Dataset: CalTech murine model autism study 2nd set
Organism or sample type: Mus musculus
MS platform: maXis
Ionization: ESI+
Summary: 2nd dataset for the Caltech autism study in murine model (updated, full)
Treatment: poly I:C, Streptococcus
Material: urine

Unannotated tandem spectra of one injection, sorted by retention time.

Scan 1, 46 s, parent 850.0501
236.959, 10
248.920, 8
319.929, 11
550.157, 17
613.206, 9
695.984, 10
808.004, 100
808.970, 9
809.010, 16
850.044, 46

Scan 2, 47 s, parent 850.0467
182.967, 10
299.932, 8
461.013, 8
552.818, 8
563.967, 8
655.964, 8
675.983, 17
808.003, 100
809.000, 25
850.045, 47

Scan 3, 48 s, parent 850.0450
227.927, 15
234.933, 10
635.957, 16
675.982, 21
681.347, 10
695.989, 12
807.997, 100
809.018, 13
810.016, 11
850.057, 40

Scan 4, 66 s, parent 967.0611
308.276, 5
319.934, 5
624.833, 5
677.991, 6
784.856, 5
789.986, 13
897.630, 5
916.828, 5
922.003, 100
923.010, 22

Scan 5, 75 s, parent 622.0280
245.943, 10
246.927, 12
333.927, 9
333.946, 10
353.970, 12
376.981, 11
393.973, 12
512.357, 9
611.288, 10
622.026, 100

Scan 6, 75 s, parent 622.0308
127.047, 9
205.952, 10
267.910, 8
273.020, 8
276.981, 8
290.915, 9
331.954, 8
479.208, 7
502.981, 9
622.029, 100

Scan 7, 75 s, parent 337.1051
194.996, 9
215.015, 14
229.956, 10
232.937, 13
239.029, 9
266.925, 10
284.924, 12
313.209, 9
335.030, 10
337.103, 100

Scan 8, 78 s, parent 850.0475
143.055, 5
808.002, 93
809.004, 16
850.049, 100

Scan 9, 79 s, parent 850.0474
248.915, 11
266.928, 9
319.934, 14
411.945, 9
543.966, 11
594.036, 10
675.966, 15
808.001, 100
809.009, 21
850.054, 50

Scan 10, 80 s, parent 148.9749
84.960, 100
100.943, 9
105.043, 7
120.953, 13
129.024, 9
130.085, 11
130.970, 5
131.951, 11
133.980, 8
148.978, 19

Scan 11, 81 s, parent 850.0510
135.003, 9
451.950, 13
594.953, 8
604.827, 6
636.713, 8
675.974, 21
693.969, 8
807.997, 100
808.997, 22
850.057, 38

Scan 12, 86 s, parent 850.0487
83.022, 8
210.913, 9
232.926, 7
471.963, 6
541.957, 7
563.967, 8
807.928, 10
807.993, 100
809.005, 10
850.040, 49

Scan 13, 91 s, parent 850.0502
210.922, 12
227.928, 13
299.932, 9
563.977, 12
568.914, 9
695.986, 11
793.414, 11
808.006, 100
809.000, 16
850.044, 29

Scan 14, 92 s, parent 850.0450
265.017, 9
368.982, 10
431.937, 10
579.171, 9
675.981, 19
720.831, 10
807.898, 10
807.998, 100
809.003, 20
813.683, 9

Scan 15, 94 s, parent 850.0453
245.934, 7
339.939, 6
471.952, 9
630.756, 6
675.991, 15
676.996, 7
808.002, 100
808.868, 6
809.011, 23
850.043, 39

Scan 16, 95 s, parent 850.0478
143.058, 8
248.912, 11
386.933, 10
436.953, 9
448.846, 8
666.735, 8
733.893, 8
808.004, 100
809.026, 18
850.048, 35

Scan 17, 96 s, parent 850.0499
245.934, 10
347.430, 6
360.950, 9
563.966, 10
630.857, 6
675.981, 12
694.963, 7
807.999, 100
809.001, 20
850.055, 26

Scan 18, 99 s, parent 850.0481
299.931, 11
443.080, 10
451.948, 15
563.967, 11
597.653, 9
635.961, 10
675.982, 15
738.327, 11
807.998, 100
850.042, 45

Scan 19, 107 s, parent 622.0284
227.927, 8
240.033, 9
285.952, 15
316.940, 8
392.864, 12
476.853, 15
478.982, 8
531.906, 8
582.954, 8
622.030, 100

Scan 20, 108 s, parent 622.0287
182.975, 7
202.970, 8
204.977, 7
241.949, 7
266.929, 11
371.971, 7
455.993, 8
488.888, 7
540.021, 12
622.029, 100

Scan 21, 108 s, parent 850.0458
257.942, 9
298.940, 10
339.958, 9
543.965, 26
563.958, 10
583.964, 12
807.742, 9
808.002, 100
809.007, 28
850.053, 45

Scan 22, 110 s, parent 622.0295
287.928, 9
288.934, 8
322.962, 9
331.926, 5
455.994, 8
500.924, 12
521.958, 7
540.005, 19
559.487, 5
622.024, 100

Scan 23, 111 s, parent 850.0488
453.950, 8
543.974, 9
595.713, 7
655.995, 7
675.921, 10
675.986, 13
695.614, 9
808.006, 100
809.003, 20
850.052, 25

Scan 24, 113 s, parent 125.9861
84.960, 100
99.003, 19
102.964, 17
120.982, 16
125.987, 13

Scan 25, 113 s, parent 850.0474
299.929, 11
498.943, 9
500.958, 8
655.978, 12
675.982, 19
690.760, 8
807.806, 10
807.989, 100
809.016, 28
850.045, 52

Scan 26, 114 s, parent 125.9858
84.959, 100
102.972, 23

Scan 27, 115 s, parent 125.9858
84.960, 100
98.089, 7
102.970, 14

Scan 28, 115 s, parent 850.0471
83.020, 15
245.938, 12
322.914, 8
407.944, 9
438.881, 8
675.976, 10
714.312, 8
807.998, 100
809.005, 21
850.036, 23

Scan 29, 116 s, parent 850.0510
258.976, 9
601.506, 11
655.972, 11
675.985, 10
738.474, 10
807.940, 15
808.006, 100
808.377, 12
809.009, 19
850.049, 42

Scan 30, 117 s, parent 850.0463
216.967, 12
234.966, 10
328.968, 12
464.221, 10
676.010, 12
728.874, 10
791.000, 11
807.861, 10
808.001, 100
809.007, 28
